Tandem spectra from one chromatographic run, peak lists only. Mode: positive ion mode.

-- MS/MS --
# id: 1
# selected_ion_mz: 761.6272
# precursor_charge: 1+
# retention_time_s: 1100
                  m/e    relative abundance
             702.4854                  1000
             633.9764                   597
             184.0293                   354
             743.5500                   276
             478.3512                   240
             732.4466                   238
             703.5556                   204
             610.1265                   164
             701.7445                   148
             599.5366                   140
             526.2877                   139
             502.4070                   126
             578.3690                    99
             620.8630                    99
             504.2745                    81
             731.5737                    72
             503.3818                    70
             621.9833                    56
             523.2029                    55
             725.9398                    45
             379.2622                    44
             600.5789                    43
             719.4581                    42
             638.4126                    37
             466.0409                    35
             501.4636                    35
             726.6896                    35
             637.3995                    33
             521.3672                    32
             744.5631                    32
             527.2308                    32
             684.5314                    31
             519.5361                    31
             520.5031                    31
             576.8020                    29
             742.4056                    25

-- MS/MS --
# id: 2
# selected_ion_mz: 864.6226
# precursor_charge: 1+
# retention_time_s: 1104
                  m/e    relative abundance
             806.5545                  1000
             733.5576                   556
             732.5385                   173
             805.8849                   131
             846.5272                    91
             804.6553                    62
             847.3948                    51
             832.5720                    41
             521.2224                    37
             522.5375                    25
             788.5048                    22

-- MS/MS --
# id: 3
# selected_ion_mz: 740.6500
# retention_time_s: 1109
                  m/e    relative abundance
             183.9587                  1000
             710.6548                   603
             184.9621                   263
             722.5144                   129
             185.9380                    84
             599.4340                    70
             520.4722                    46
             555.4767                    45
             711.5531                    41
             480.4970                    34
             463.0341                    31
             721.5765                    26

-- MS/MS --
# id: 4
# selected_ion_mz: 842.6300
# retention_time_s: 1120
                  m/e    relative abundance
             784.5821                  1000
             804.5278                   809
             805.5625                   195
             783.5847                   156
             810.2684                    31
             824.6765                    24

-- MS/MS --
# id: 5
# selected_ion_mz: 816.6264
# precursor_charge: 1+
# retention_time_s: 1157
                  m/e    relative abundance
             183.9434                  1000
             758.4736                   269
             674.7443                   166
             675.4935                   133
             757.4147                   128
             550.3163                   122
             504.2227                    92
             502.2837                    68
             506.3564                    61
             784.3194                    61
             526.2496                    57
             799.5495                    55
             673.6857                    41
             505.3205                    39
             676.5361                    36
             775.4766                    35
             527.2102                    33
             688.4207                    32
             780.5259                    30
             503.2917                    23

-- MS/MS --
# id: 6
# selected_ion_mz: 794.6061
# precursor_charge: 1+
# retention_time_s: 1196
                  m/e    relative abundance
             183.9998                  1000
             735.4209                   618
             611.4494                   134
             185.0167                    30

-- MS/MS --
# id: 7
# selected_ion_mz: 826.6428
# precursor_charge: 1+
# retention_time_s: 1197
                  m/e    relative abundance
             767.5035                  1000
             768.4944                   789
             464.2432                   263
             766.4436                   226
             808.4410                   186
             184.0397                   184
             794.5421                   164
             462.4221                   141
             796.8310                   130
             627.3893                    97
             806.4105                    94
             628.5156                    90
             559.3278                    90
             770.1780                    86
             417.1661                    81
             708.5686                    80
             783.7173                    76
             612.4352                    68
             764.6071                    66
             698.4672                    64
             561.1360                    63
             440.3247                    62
             679.1243                    60
             807.5942                    57
             520.1774                    55
             458.2557                    55
             741.4847                    55
             465.4645                    52
             799.0886                    50
             343.1921                    48
             716.3607                    48
             790.8546                    47
             463.2330                    45
             469.2514                    43
             728.7990                    43
             688.3067                    42

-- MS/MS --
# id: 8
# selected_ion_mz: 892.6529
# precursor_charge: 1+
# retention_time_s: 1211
                  m/e    relative abundance
             834.4955                  1000
             833.4196                   244
             490.2782                   150
             761.4998                    70
             611.4123                    64
             874.6226                    47
             832.4334                    43
             491.2614                    25

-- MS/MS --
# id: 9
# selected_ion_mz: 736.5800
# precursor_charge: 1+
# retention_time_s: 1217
                  m/e    relative abundance
             183.9908                  1000
             184.9857                   272
             185.9924                   105

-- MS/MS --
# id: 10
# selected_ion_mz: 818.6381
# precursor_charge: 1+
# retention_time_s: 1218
                  m/e    relative abundance
             760.5779                  1000
             759.5491                   329
             184.1371                   267
             758.5344                    56
             677.6077                    35
             675.5443                    31
             786.2937                    30
             690.0134                    27

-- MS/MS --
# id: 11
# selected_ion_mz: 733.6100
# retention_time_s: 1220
                  m/e    relative abundance
             184.0735                  1000
             185.0771                   239
             186.0779                   106

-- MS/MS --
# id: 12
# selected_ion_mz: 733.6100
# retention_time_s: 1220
                  m/e    relative abundance
             184.0256                  1000
             185.0501                   317
             715.5548                   214
             186.0410                   122

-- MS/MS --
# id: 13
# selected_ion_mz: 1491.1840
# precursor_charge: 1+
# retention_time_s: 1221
                  m/e    relative abundance
             944.5007                  1000
             760.4688                   924
             943.4995                   913
             761.4559                   735
             731.4763                   600
             732.4786                   485
             774.4766                    91
             775.4847                    80
             745.4681                    40
             746.4747                    33
             714.5720                    26
             713.4844                    24

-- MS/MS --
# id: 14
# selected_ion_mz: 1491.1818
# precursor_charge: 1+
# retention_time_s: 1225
                  m/e    relative abundance
             943.5768                  1000
             760.5501                   847
             731.6027                   503
             774.5963                    82
             730.9695                    33
             863.5958                    23
             713.5874                    23
             745.5591                    22

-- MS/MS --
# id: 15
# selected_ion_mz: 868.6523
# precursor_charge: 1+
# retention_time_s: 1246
                  m/e    relative abundance
             810.5639                  1000
             808.5369                   188
             502.3530                   111
             809.5806                   106
             506.4073                    44
             504.3671                    37
             584.3423                    35

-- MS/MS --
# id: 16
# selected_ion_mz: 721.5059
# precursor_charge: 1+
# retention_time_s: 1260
                  m/e    relative abundance
             580.6550                  1000
             703.4750                   879
             280.3210                   849
             596.5598                   744
             579.8076                   541
             712.6902                   469
             578.5345                   396
             597.6490                   366
             581.4918                   264
             184.0526                   262
             537.6714                   234
             662.5033                   218
             704.8464                   191
             345.2325                   183
             661.4019                   175
             577.3643                   140
             659.3962                   134
             606.5399                   131
             704.2193                   127
             530.4500                   125
             674.4428                   122
             385.2060                   120
             617.5350                   112
             663.2722                   110
             589.3460                   109
             702.6769                   104
             634.5912                    97
             675.4186                    95
             317.0448                    95
             528.9940                    94
             553.3550                    93
             678.4930                    79
             360.2818                    78
             435.1178                    72
             574.5797                    67
             434.4879                    65

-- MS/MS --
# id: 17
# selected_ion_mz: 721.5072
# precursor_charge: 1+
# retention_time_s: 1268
                  m/e    relative abundance
             184.0735                  1000
             185.0773                   211
             186.0776                   107
             319.1938                    74
             280.2990                    32
             506.3604                    27

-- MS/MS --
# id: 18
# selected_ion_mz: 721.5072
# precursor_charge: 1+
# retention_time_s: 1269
                  m/e    relative abundance
             183.9584                  1000
             506.3311                   249
             185.0367                   188
             597.5424                   155
             186.0179                   107
             704.5179                   104
             702.7236                    61
             663.4150                    58
             287.3330                    56
             596.3864                    51
             703.6158                    44
             479.2943                    39
             478.1170                    36
             575.5270                    32
             411.0858                    32
             679.5970                    28
             419.4594                    28
             691.5743                    28
             655.1948                    22
             319.1255                    21
             660.6480                    21
             616.3626                    20

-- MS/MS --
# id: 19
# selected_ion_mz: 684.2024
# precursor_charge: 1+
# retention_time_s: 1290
                  m/e    relative abundance
             341.0181                  1000
             355.0703                   516
             359.0286                   456
             221.0846                   408
             429.0889                   259
             149.0450                   221
             225.0432                   190
             281.0512                   185
             400.9850                   151
             207.0326                   136
             147.0658                   132
             266.9993                   125
             285.0099                   121
             239.0950                    86
             299.0619                    85
             475.0040                    60
             223.0638                    53
             418.9961                    34
             324.9862                    29
             415.0370                    26
             295.1036                    24
             146.9819                    23

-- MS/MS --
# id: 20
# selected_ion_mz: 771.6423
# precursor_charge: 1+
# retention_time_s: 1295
                  m/e    relative abundance
             183.9568                  1000
             630.4512                   671
             629.4927                   110
             753.4804                   103
             711.4268                    95
             184.9931                    27
             712.4207                    27

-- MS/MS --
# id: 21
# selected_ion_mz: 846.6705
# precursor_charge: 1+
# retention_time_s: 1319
                  m/e    relative abundance
             788.6170                  1000
             787.5516                   292
             184.0729                   174
             786.5090                    83
             814.6884                    54
             504.3976                    38
             828.7117                    28
             816.3647                    25

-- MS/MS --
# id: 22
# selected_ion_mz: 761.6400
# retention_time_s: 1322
                  m/e    relative abundance
             184.0309                  1000
             185.0645                   256
             743.5942                   167
             186.0748                    89
             742.7556                    28

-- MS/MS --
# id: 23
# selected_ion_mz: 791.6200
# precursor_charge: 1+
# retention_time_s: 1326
                  m/e    relative abundance
             184.0736                  1000
             185.0772                   289
             186.0780                   188
             125.0000                    39
             187.0813                    21

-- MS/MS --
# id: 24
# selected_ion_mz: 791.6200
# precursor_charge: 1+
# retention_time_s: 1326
                  m/e    relative abundance
             184.0076                  1000
             184.9846                   309
             186.0015                   125
             761.9933                    39

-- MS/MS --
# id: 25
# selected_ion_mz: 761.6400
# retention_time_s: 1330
                  m/e    relative abundance
             184.0034                  1000
             185.0040                   254
             743.5696                   144
             186.0055                    84
             742.5724                    41

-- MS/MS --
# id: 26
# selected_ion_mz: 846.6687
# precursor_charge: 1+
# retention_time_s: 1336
                  m/e    relative abundance
             184.0735                  1000
             787.5600                   147
             146.9818                   118
             663.5627                    69
             641.5912                    50
             745.0739                    37
             614.0912                    34
             626.3846                    31
             504.3503                    30
             504.2944                    29

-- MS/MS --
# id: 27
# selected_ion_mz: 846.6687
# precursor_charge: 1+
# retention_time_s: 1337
                  m/e    relative abundance
             788.5233                  1000
             787.4963                   723
             786.7864                   120
             816.6171                   103
             815.9723                    93
             184.0684                    75
             807.5865                    72
             828.7277                    62
             814.5832                    54
             808.6609                    45
             530.4086                    44
             531.4017                    43
             833.7315                    29
             827.8221                    27
             684.9501                    25
             804.6234                    25
             663.5413                    24

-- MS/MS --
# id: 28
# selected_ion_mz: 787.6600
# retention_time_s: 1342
                  m/e    relative abundance
             183.9697                  1000
             184.9543                   205
             769.5959                   175
             185.9561                    80
             768.7001                    33

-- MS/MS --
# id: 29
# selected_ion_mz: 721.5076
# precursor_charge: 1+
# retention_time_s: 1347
                  m/e    relative abundance
             184.0735                  1000
             412.3036                   388
             403.2993                   189
             319.1940                   127
             425.3115                   109
             412.8061                    97
             185.0771                    96
             425.8125                    69
             321.2106                    53
             339.2910                    50
             403.8010                    46
             320.1950                    38
             416.3087                    31
             337.2728                    27
             124.9999                    27
             528.3117                    21

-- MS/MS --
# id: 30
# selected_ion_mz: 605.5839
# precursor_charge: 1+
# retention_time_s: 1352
                  m/e    relative abundance
             570.5464                  1000
             588.4818                   900
             299.2562                   811
             346.3338                   763
             569.5840                    59
             300.2216                    43
             345.3764                    42
             586.6593                    23

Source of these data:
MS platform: LTQ Velos ETD
Study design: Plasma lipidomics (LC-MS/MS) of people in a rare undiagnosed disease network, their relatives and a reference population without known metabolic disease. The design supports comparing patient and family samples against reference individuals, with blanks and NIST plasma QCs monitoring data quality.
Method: LC-MS/MS lipidomics positive mode
Run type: pooled QC
Dataset: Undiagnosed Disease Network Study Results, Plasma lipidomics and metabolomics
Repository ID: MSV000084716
